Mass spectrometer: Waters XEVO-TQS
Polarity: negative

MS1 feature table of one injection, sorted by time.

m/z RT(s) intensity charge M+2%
200.701 259 2.0e6 - -
299.034 259 2.0e6 - -
88.726 259 1.8e6 - -
180.279 259 1.7e6 - -
299.098 259 1.7e6 - -
283.862 259 1.6e6 - -
89.110 259 1.3e6 - -
114.400 259 9.7e5 - -
217.411 262 4.5e6 - -
201.150 262 3.4e6 - -
398.963 262 2.1e6 - -
201.086 262 1.9e6 - -
200.573 262 1.8e6 - -
253.005 262 1.8e6 - -
298.778 262 1.5e6 - -
284.246 262 1.5e6 - -
399.155 262 1.5e6 - -
298.970 262 1.4e6 - -
255.694 262 1.4e6 - -
216.386 265 4.0e6 - -
200.958 265 2.3e6 - -
141.417 265 2.2e6 - -
135.783 265 1.8e6 - -
200.509 265 1.6e6 - -
174.773 265 1.6e6 - -
217.539 265 1.5e6 - -
232.967 265 1.4e6 - -
124.195 265 1.4e6 - -
252.877 265 1.4e6 - -
88.918 265 1.4e6 - -
136.104 265 1.3e6 - -
172.980 265 1.3e6 - -
114.528 267 1.8e6 - -
478.723 267 1.5e6 - -
241.226 267 1.3e6 - -
124.003 267 1.3e6 - -
88.790 267 1.2e6 - -
221.124 267 9.6e5 - -
498.567 267 8.8e5 - -
232.839 270 2.5e6 - -
218.051 270 2.3e6 - -
146.539 270 1.8e6 - -
118.753 270 1.8e6 - -
498.311 270 1.7e6 - -
498.823 270 1.5e6 - -
232.583 270 1.4e6 - -
198.141 270 1.0e6 - -
217.667 270 9.5e5 - -
284.374 270 9.1e5 - -
94.936 270 8.3e5 - -
146.731 273 2.8e6 - -
146.603 273 2.4e6 - -
233.096 273 2.2e6 - -
147.179 273 2.0e6 - -
146.667 273 1.9e6 - -
217.859 273 1.8e6 - -
211.969 273 1.8e6 - -
170.612 273 1.7e6 - -
172.660 273 1.6e6 - -
255.886 273 1.6e6 - -
283.990 273 1.5e6 - -
172.788 273 1.5e6 - -
137.000 273 1.5e6 - -
88.598 273 1.5e6 - -
198.077 273 1.5e6 - -
298.650 273 1.4e6 - -
210.369 273 1.4e6 - -
201.342 273 1.4e6 - -
175.157 273 1.4e6 - -
114.464 273 1.4e6 - -
116.640 273 1.2e6 - -
123.683 273 1.2e6 - -
211.393 275 3.0e6 - -
147.051 275 3.0e6 - -
147.115 275 2.6e6 - -
232.903 275 2.4e6 - -
117.025 275 2.2e6 - -
147.244 275 2.1e6 - -
146.859 275 1.9e6 - -
173.044 275 1.7e6 - -
201.022 275 1.6e6 - -
171.636 275 1.6e6 - -
171.892 275 1.5e6 - -
479.363 275 1.4e6 - -
232.647 275 1.3e6 - -
135.847 275 1.2e6 - -
59.979 275 9.4e5 - -
449.597 275 7.1e5 - -
61.835 278 6.6e6 - -
95.064 278 1.3e6 - -
283.798 278 1.2e6 - -
125.604 278 1.2e6 - -
253.069 278 1.2e6 - -
513.097 278 1.0e6 - -
497.735 278 9.0e5 - -
136.168 278 8.6e5 - -
210.497 280 3.7e6 - -
498.375 280 2.7e6 - -
200.894 280 2.7e6 - -
233.031 280 2.6e6 - -
211.777 280 2.3e6 - -
478.787 280 2.2e6 - -
256.014 280 2.0e6 - -
114.592 280 2.0e6 - -
233.160 280 2.0e6 - -
171.828 280 1.3e6 - -
119.265 280 1.1e6 - -
284.182 280 1.0e6 - -
211.137 283 6.3e6 - -
210.561 283 4.6e6 - -
210.625 283 4.5e6 - -
211.265 283 3.9e6 - -
211.457 283 3.6e6 - -
61.451 283 3.3e6 - -
210.433 283 3.0e6 - -
135.911 283 2.0e6 - -
123.811 283 1.5e6 - -
60.107 283 1.1e6 - -
656.991 291 4.8e6 - -
224.133 291 3.8e6 - -
427.129 291 2.7e6 - -
656.671 294 6.4e6 - -
142.314 294 6.1e6 - -
575.123 294 5.8e6 - -
738.345 294 5.7e6 - -
574.931 294 5.5e6 - -
345.062 294 5.3e6 - -
738.217 294 5.0e6 - -
574.547 294 5.0e6 - -
739.113 294 4.9e6 - -
574.611 294 4.8e6 - -
426.937 294 4.7e6 - -
574.483 294 4.6e6 - -
574.995 294 4.6e6 - -
739.177 294 4.6e6 - -
656.415 294 4.6e6 - -
344.934 294 4.3e6 - -
574.355 294 4.3e6 - -
344.998 294 3.9e6 - -
344.742 294 3.9e6 - -
410.549 294 3.5e6 - -
410.677 294 3.1e6 - -
344.422 294 2.8e6 - -
143.210 294 2.6e6 - -
410.997 294 2.4e6 - -
574.803 296 6.5e6 - -
410.613 296 3.7e6 - -
299.098 296 2.2e6 - -
380.719 296 1.8e6 - -
298.778 299 2.9e6 - -
179.318 302 6.4e6 - -
178.550 302 5.7e6 - -
217.347 302 3.9e6 - -
150.957 302 3.4e6 - -
255.502 302 3.4e6 - -
449.725 302 2.3e6 - -
299.034 302 1.9e6 - -
298.906 302 1.8e6 - -
146.923 304 4.0e6 - -
179.382 304 4.0e6 - -
216.450 304 3.8e6 - -
151.021 304 3.6e6 - -
146.539 304 3.3e6 - -
146.667 304 3.3e6 - -
146.795 304 3.1e6 - -
146.731 304 3.1e6 - -
477.763 304 2.8e6 - -
146.603 304 2.7e6 - -
147.115 304 2.4e6 - -
254.606 304 2.4e6 - -
146.987 304 2.2e6 - -
150.637 304 2.0e6 - -
150.893 307 4.1e6 - -
150.829 307 3.7e6 - -
282.966 307 3.6e6 - -
449.981 307 3.3e6 - -
150.573 307 2.8e6 - -
179.447 307 2.4e6 - -
282.646 307 1.9e6 - -
172.788 307 1.7e6 - -
89.174 307 1.7e6 - -
136.936 307 1.6e6 - -
180.215 307 1.3e6 - -
151.149 309 3.9e6 - -
114.912 309 3.0e6 - -
450.430 309 2.9e6 - -
477.955 309 2.5e6 - -
200.958 309 2.2e6 - -
200.894 309 1.8e6 - -
256.142 309 1.6e6 - -
253.069 309 1.5e6 - -
93.272 309 1.4e6 - -
156.911 309 1.2e6 - -
479.043 309 1.2e6 - -
398.963 309 1.1e6 - -
171.572 309 9.1e5 - -
151.277 312 2.8e6 - -
137.256 312 1.9e6 - -
179.831 312 1.7e6 - -
151.341 312 1.6e6 - -
